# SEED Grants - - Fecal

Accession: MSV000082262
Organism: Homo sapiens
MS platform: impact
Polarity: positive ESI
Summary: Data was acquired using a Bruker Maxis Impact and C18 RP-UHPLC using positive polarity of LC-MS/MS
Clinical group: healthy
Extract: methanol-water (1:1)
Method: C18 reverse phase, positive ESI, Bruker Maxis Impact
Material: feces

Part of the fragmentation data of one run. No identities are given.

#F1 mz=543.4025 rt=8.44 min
337.119 (105), 503.297 (36), 540.263 (27), 540.375 (137), 540.877 (141), 541.381 (105), 541.421 (151), 543.405 (999)

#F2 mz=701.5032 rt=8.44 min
306.290 (11), 365.150 (27), 698.001 (8), 698.465 (20), 698.797 (9), 699.488 (43), 699.983 (10), 701.502 (999)

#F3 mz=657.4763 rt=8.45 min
337.114 (13), 338.118 (10), 375.209 (8), 519.275 (9), 654.465 (25), 654.928 (12), 655.461 (35), 657.476 (999)

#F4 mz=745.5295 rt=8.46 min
184.080 (37), 742.478 (29), 742.521 (32), 743.436 (19), 743.507 (38), 743.941 (12), 743.976 (14), 745.529 (999)

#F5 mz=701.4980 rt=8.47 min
226.959 (6), 306.286 (15), 311.298 (8), 337.117 (6), 365.144 (10), 698.382 (6), 698.502 (9), 698.889 (6), 699.123 (7), 699.403 (12), 699.502 (25), 699.937 (6), 701.501 (999)

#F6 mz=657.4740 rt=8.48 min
375.209 (9), 519.288 (8), 589.361 (7), 653.906 (6), 653.945 (7), 654.399 (7), 654.456 (18), 654.757 (6), 655.092 (7), 655.452 (38), 655.937 (10), 657.474 (999)

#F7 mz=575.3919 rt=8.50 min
101.062 (21), 233.084 (22), 261.117 (44), 262.122 (29), 337.117 (107), 338.112 (42), 365.154 (48), 406.233 (29), 572.393 (46), 572.443 (45), 573.415 (66), 573.441 (69), 575.397 (999)

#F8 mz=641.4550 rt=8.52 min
117.095 (12), 175.140 (8), 283.270 (9), 305.170 (9), 325.207 (21), 326.204 (6), 337.114 (17), 338.124 (8), 563.395 (7), 630.429 (6), 638.443 (23), 638.521 (5), 638.619 (9), 638.939 (9), 639.460 (21), 641.455 (999)

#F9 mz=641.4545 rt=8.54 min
117.093 (10), 283.273 (7), 305.168 (13), 311.308 (6), 325.207 (11), 337.117 (12), 638.437 (6), 638.921 (5), 639.445 (16), 641.455 (999)

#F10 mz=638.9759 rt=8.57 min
117.093 (999), 175.138 (816), 233.182 (561), 283.272 (690), 305.167 (495), 311.307 (950), 313.208 (441), 325.206 (904), 331.217 (338), 337.115 (667), 389.263 (510), 447.306 (716), 448.308 (495), 505.342 (429), 621.430 (581), 635.448 (741), 636.473 (610), 637.374 (876)

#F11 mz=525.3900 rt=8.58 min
211.101 (41), 313.286 (56), 522.357 (91), 522.444 (36), 522.608 (43), 523.373 (860), 523.454 (39), 525.392 (999)

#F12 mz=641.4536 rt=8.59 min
175.139 (5), 283.273 (6), 325.211 (9), 389.264 (6), 447.311 (5), 638.438 (6), 639.452 (6), 641.454 (999)

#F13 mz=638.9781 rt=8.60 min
117.095 (701), 175.137 (589), 233.180 (500), 283.276 (576), 305.165 (515), 311.306 (721), 325.206 (999), 331.219 (461), 337.116 (854), 389.263 (685), 447.303 (915), 505.351 (538), 621.434 (403), 635.401 (375), 635.444 (772), 635.494 (398), 636.451 (364), 637.426 (948)

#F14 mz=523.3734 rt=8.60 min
313.287 (33), 521.359 (524), 523.374 (999)

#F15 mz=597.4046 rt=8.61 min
117.096 (34), 261.141 (95), 574.404 (79), 574.901 (34), 593.910 (26), 594.415 (65), 595.351 (41), 595.420 (79), 597.409 (999)

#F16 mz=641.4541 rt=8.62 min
117.095 (8), 175.138 (5), 305.165 (8), 311.306 (6), 325.208 (8), 337.110 (5), 447.306 (7), 505.345 (5), 638.440 (7), 641.454 (999)

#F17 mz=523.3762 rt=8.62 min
520.374 (39), 521.357 (214), 523.377 (999)

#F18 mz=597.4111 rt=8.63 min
261.139 (85), 337.116 (31), 574.407 (56), 574.909 (28), 594.341 (30), 594.402 (83), 595.372 (38), 595.429 (57), 597.407 (999)

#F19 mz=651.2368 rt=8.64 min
337.115 (999), 338.118 (202), 648.444 (57), 649.444 (72)

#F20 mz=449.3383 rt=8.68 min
446.332 (104), 447.311 (205), 449.337 (999)

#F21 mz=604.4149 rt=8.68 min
101.063 (68), 365.149 (86), 428.241 (33), 428.754 (21), 479.281 (48), 601.358 (30), 601.435 (99), 602.440 (59), 604.416 (999)

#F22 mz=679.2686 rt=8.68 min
337.115 (590), 338.119 (137), 365.146 (999), 366.152 (232), 675.969 (53), 676.469 (86), 677.463 (341)

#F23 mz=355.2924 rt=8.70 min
240.925 (95), 355.293 (999)

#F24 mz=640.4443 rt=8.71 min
115.081 (13), 283.271 (29), 305.167 (11), 311.302 (39), 312.317 (10), 325.210 (26), 326.206 (11), 337.114 (29), 505.352 (10), 590.403 (12), 604.418 (18), 605.412 (11), 637.460 (25), 637.511 (36), 638.440 (23), 638.524 (18), 638.625 (28), 640.446 (999)

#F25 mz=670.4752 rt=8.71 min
117.096 (13), 325.207 (10), 365.146 (16), 366.156 (8), 634.946 (8), 667.396 (26), 667.464 (47), 667.525 (45), 667.912 (13), 668.398 (19), 668.475 (20), 670.475 (999)

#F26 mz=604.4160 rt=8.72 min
217.162 (21), 337.114 (24), 365.142 (58), 428.246 (23), 601.366 (21), 601.452 (123), 602.387 (30), 602.429 (54), 604.417 (999)

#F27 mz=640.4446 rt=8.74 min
115.080 (15), 283.274 (85), 284.247 (16), 284.277 (17), 305.167 (32), 311.302 (68), 312.306 (21), 325.210 (76), 337.114 (60), 590.901 (30), 637.416 (61), 637.474 (49), 637.536 (17), 637.937 (18), 638.386 (22), 638.441 (42), 638.631 (51), 640.444 (999)

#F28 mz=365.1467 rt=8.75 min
90.978 (126), 133.105 (28), 145.104 (31), 158.969 (52), 243.107 (68), 300.892 (42), 365.147 (999)

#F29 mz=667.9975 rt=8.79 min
117.095 (999), 157.108 (422), 175.138 (559), 233.181 (611), 309.287 (638), 310.290 (327), 311.304 (993), 313.210 (361), 389.265 (948), 447.305 (704), 505.356 (396), 563.395 (615), 621.432 (487), 664.479 (370), 664.650 (489), 665.446 (808), 665.514 (758), 666.460 (396)

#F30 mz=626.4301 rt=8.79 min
226.960 (34), 337.110 (26), 541.020 (39), 603.429 (69), 603.923 (33), 604.429 (29), 623.048 (519), 623.382 (45), 623.453 (38), 624.052 (127), 624.432 (26), 624.478 (35), 626.430 (999)

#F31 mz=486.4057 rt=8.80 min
469.394 (81), 486.401 (999)

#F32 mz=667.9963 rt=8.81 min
117.094 (808), 157.106 (756), 175.140 (756), 186.131 (350), 309.290 (548), 311.304 (987), 312.309 (394), 313.209 (397), 337.118 (335), 389.260 (822), 447.309 (999), 505.350 (992), 563.393 (536), 621.428 (647), 664.634 (503), 665.401 (541), 665.500 (626), 665.642 (423)

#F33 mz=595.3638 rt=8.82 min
261.136 (23), 460.815 (21), 463.204 (24), 465.223 (30), 519.275 (20), 537.282 (82), 538.281 (42), 539.296 (109), 540.298 (37), 592.402 (38), 593.347 (353), 593.717 (25), 595.363 (999)

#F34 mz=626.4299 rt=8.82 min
216.928 (26), 226.957 (30), 337.113 (33), 477.010 (32), 541.021 (71), 603.433 (51), 603.931 (59), 623.049 (614), 623.402 (84), 624.054 (142), 624.380 (28), 624.458 (54), 626.428 (999)

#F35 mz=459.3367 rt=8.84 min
345.174 (12), 456.384 (13), 457.323 (103), 459.336 (999)

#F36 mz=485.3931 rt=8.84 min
90.979 (54), 158.966 (65), 437.351 (86), 445.313 (53), 483.373 (182), 485.395 (999)

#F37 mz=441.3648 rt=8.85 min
425.350 (57), 438.358 (270), 439.361 (74), 441.368 (999)

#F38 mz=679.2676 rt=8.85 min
337.114 (519), 338.119 (130), 365.147 (999), 366.151 (339), 675.969 (51), 676.470 (42), 677.406 (42), 677.462 (132)

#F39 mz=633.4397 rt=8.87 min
101.061 (26), 158.969 (47), 226.958 (118), 283.276 (39), 311.304 (32), 630.429 (74), 630.924 (60), 631.440 (350), 631.937 (155), 633.437 (999)

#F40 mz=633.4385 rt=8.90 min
101.063 (28), 158.968 (29), 226.957 (75), 283.269 (33), 337.115 (25), 608.063 (52), 608.405 (23), 630.435 (69), 630.929 (29), 631.367 (40), 631.438 (210), 631.607 (20), 631.938 (185), 633.438 (999)

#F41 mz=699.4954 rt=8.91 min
226.958 (25), 261.119 (25), 349.195 (29), 401.247 (13), 459.335 (51), 460.340 (19), 669.469 (38), 669.965 (15), 670.476 (18), 696.113 (20), 696.459 (33), 696.790 (14), 696.975 (15), 697.124 (16), 697.397 (12), 697.474 (63), 697.984 (48), 699.497 (999)

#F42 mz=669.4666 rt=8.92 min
115.079 (18), 175.139 (10), 233.082 (7), 240.925 (7), 325.206 (15), 331.219 (7), 365.144 (17), 459.335 (28), 505.350 (9), 619.423 (11), 633.944 (14), 666.422 (12), 666.513 (17), 666.762 (33), 667.100 (35), 667.433 (41), 667.904 (10), 669.467 (999)

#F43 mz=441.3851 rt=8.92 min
95.088 (42), 121.104 (37), 135.084 (25), 135.121 (31), 147.127 (22), 149.101 (53), 175.153 (26), 177.171 (47), 189.171 (34), 205.202 (22), 233.196 (38), 235.177 (37), 287.245 (88), 288.249 (29), 423.374 (32), 438.361 (74), 439.363 (43), 441.387 (999)

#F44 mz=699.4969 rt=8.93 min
117.095 (14), 186.129 (9), 226.958 (13), 261.118 (9), 349.192 (17), 389.263 (16), 401.237 (8), 447.308 (8), 459.337 (11), 460.337 (8), 669.465 (7), 669.970 (14), 696.465 (25), 696.781 (10), 696.984 (10), 697.487 (31), 697.980 (11), 699.497 (999)

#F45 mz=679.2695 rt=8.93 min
337.115 (491), 338.118 (126), 365.147 (999), 366.149 (213), 676.462 (40), 677.461 (69)

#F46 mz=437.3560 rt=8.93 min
107.089 (146), 121.107 (282), 149.101 (288), 177.171 (137), 191.188 (116), 235.177 (116), 269.230 (146), 287.246 (288), 435.281 (230), 437.354 (999)

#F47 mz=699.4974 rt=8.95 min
117.094 (7), 157.105 (6), 226.959 (11), 349.193 (9), 389.265 (6), 505.346 (6), 696.475 (11), 697.483 (13), 697.981 (13), 699.496 (999)

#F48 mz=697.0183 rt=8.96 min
117.095 (999), 157.108 (445), 175.138 (577), 186.128 (626), 226.958 (377), 233.181 (675), 311.309 (388), 331.213 (392), 337.115 (505), 389.264 (645), 447.306 (829), 505.339 (385), 563.394 (660), 621.429 (460), 679.483 (882), 693.471 (565), 693.805 (434), 695.479 (822)

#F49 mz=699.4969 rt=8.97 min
117.094 (7), 331.217 (5), 389.264 (5), 447.303 (8), 505.346 (7), 621.432 (6), 697.482 (6), 699.496 (999)

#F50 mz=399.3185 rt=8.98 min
337.117 (70), 399.320 (999)

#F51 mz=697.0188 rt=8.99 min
117.094 (999), 157.110 (478), 175.137 (494), 186.129 (415), 233.182 (701), 313.208 (514), 331.215 (370), 389.263 (871), 447.303 (968), 448.306 (382), 505.354 (650), 563.387 (745), 621.432 (472), 637.387 (450), 679.467 (531), 693.475 (556), 694.478 (988), 695.488 (765)

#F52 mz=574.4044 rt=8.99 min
261.116 (110), 337.114 (262), 338.123 (41), 365.147 (125), 390.867 (30), 571.431 (528), 572.437 (152), 574.405 (999)

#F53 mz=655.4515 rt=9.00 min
305.163 (25), 311.306 (27), 337.115 (425), 338.119 (361), 339.119 (72), 632.448 (46), 632.953 (26), 633.448 (33), 652.085 (23), 652.424 (63), 653.454 (72), 653.950 (26), 655.450 (999)

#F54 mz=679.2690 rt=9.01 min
337.114 (526), 338.120 (92), 365.146 (999), 366.150 (249), 677.470 (79)

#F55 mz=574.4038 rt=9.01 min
261.121 (222), 337.114 (481), 338.121 (66), 365.147 (201), 460.828 (51), 461.820 (47), 571.437 (721), 572.445 (232), 574.404 (999)

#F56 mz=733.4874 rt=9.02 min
337.114 (56), 699.436 (114), 699.496 (999), 699.998 (786), 700.499 (539), 701.006 (155), 702.471 (41), 707.477 (71), 730.509 (53), 731.541 (87)

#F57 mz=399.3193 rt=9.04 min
337.117 (97), 399.319 (999)

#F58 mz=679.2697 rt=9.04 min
337.114 (412), 338.115 (93), 365.147 (999), 366.150 (219), 676.458 (49), 677.464 (140)

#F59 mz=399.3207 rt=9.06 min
163.084 (54), 337.109 (47), 397.303 (39), 399.321 (999)

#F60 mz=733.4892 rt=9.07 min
421.247 (49), 698.490 (287), 698.996 (160), 699.498 (999), 699.924 (45), 699.998 (846), 700.505 (340), 701.004 (166), 701.498 (41), 702.474 (48), 707.999 (56), 729.536 (46), 730.025 (44), 730.489 (50), 730.526 (62), 731.500 (59), 731.548 (105)

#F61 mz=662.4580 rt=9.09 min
309.290 (172), 310.289 (50), 311.305 (182), 312.312 (47), 337.111 (45), 365.150 (90), 482.802 (29), 500.814 (25), 658.948 (122), 659.457 (135), 659.522 (137), 659.899 (25), 659.949 (46), 660.457 (39), 660.515 (62), 660.775 (25), 662.456 (999)

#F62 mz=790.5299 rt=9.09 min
109.108 (28), 184.079 (179), 337.113 (56), 352.292 (29), 365.143 (128), 366.152 (33), 445.242 (51), 447.334 (55), 477.364 (60), 479.359 (34), 605.570 (269), 606.570 (202), 786.508 (45), 787.202 (29), 787.553 (84), 788.572 (44), 788.628 (57), 790.527 (999)

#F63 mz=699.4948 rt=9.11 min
115.078 (13), 117.097 (7), 175.137 (9), 226.958 (21), 337.112 (21), 401.240 (8), 563.388 (6), 648.450 (8), 662.457 (15), 679.477 (8), 696.472 (10), 696.975 (10), 697.481 (23), 697.978 (14), 699.495 (999)

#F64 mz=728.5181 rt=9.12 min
337.116 (12), 365.150 (36), 366.149 (9), 563.386 (13), 599.439 (13), 600.452 (10), 698.493 (37), 698.988 (22), 699.490 (20), 724.486 (12), 724.988 (175), 725.407 (23), 725.493 (136), 725.990 (56), 726.491 (20), 726.557 (16), 726.976 (10), 728.518 (999)

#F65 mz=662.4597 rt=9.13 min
101.062 (38), 309.287 (167), 310.291 (72), 311.302 (262), 312.307 (35), 337.112 (34), 599.436 (56), 658.952 (200), 659.388 (37), 659.455 (181), 659.522 (161), 659.880 (37), 659.956 (74), 660.428 (49), 660.494 (63), 660.528 (73), 662.458 (999)

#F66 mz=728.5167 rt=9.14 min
175.138 (10), 186.130 (9), 233.182 (6), 447.305 (6), 505.348 (5), 563.390 (7), 724.493 (8), 724.988 (56), 725.492 (40), 725.993 (20), 726.494 (7), 728.517 (999)

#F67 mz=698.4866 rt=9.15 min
90.977 (14), 115.077 (18), 156.098 (14), 226.958 (53), 337.110 (19), 355.301 (18), 609.460 (14), 621.436 (20), 662.458 (25), 663.449 (15), 679.464 (15), 695.438 (22), 695.503 (20), 695.551 (29), 696.455 (19), 696.979 (19), 698.488 (999)

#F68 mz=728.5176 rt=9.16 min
117.095 (6), 175.138 (5), 389.261 (6), 447.307 (7), 563.395 (6), 724.987 (36), 725.490 (19), 725.992 (7), 728.518 (999)

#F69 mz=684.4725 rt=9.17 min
87.045 (15), 226.958 (10), 337.112 (24), 338.118 (21), 339.119 (19), 365.143 (20), 366.149 (41), 367.155 (39), 632.450 (12), 661.470 (51), 661.971 (28), 662.472 (14), 680.958 (134), 681.469 (99), 681.976 (20), 682.478 (30), 682.969 (15), 684.472 (999)

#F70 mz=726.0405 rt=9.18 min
117.094 (117), 175.138 (92), 186.128 (117), 233.180 (53), 331.222 (47), 337.118 (51), 389.258 (122), 447.304 (87), 448.306 (52), 505.347 (136), 563.391 (115), 599.447 (67), 621.433 (69), 667.348 (51), 723.413 (219), 723.515 (132), 724.418 (171), 724.487 (999)

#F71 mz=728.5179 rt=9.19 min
117.095 (7), 175.139 (5), 389.264 (7), 447.303 (8), 563.392 (5), 724.984 (12), 725.488 (10), 728.518 (999)

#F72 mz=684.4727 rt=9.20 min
87.045 (16), 117.093 (14), 175.141 (12), 337.116 (24), 338.121 (28), 365.146 (33), 366.151 (57), 367.156 (31), 458.849 (12), 661.464 (29), 661.970 (14), 680.450 (18), 680.957 (172), 681.461 (121), 681.965 (53), 682.469 (38), 682.952 (15), 684.471 (999)

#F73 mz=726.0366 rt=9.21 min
117.093 (390), 157.108 (145), 175.139 (219), 186.130 (169), 233.184 (181), 313.207 (121), 337.117 (301), 389.259 (325), 447.302 (315), 505.347 (289), 563.393 (297), 564.394 (112), 621.429 (173), 679.477 (163), 723.410 (345), 723.517 (196), 724.417 (222), 724.488 (999)

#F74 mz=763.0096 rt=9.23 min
337.113 (83), 727.509 (89), 728.014 (52), 728.518 (999), 729.020 (691), 729.521 (290), 730.017 (119)
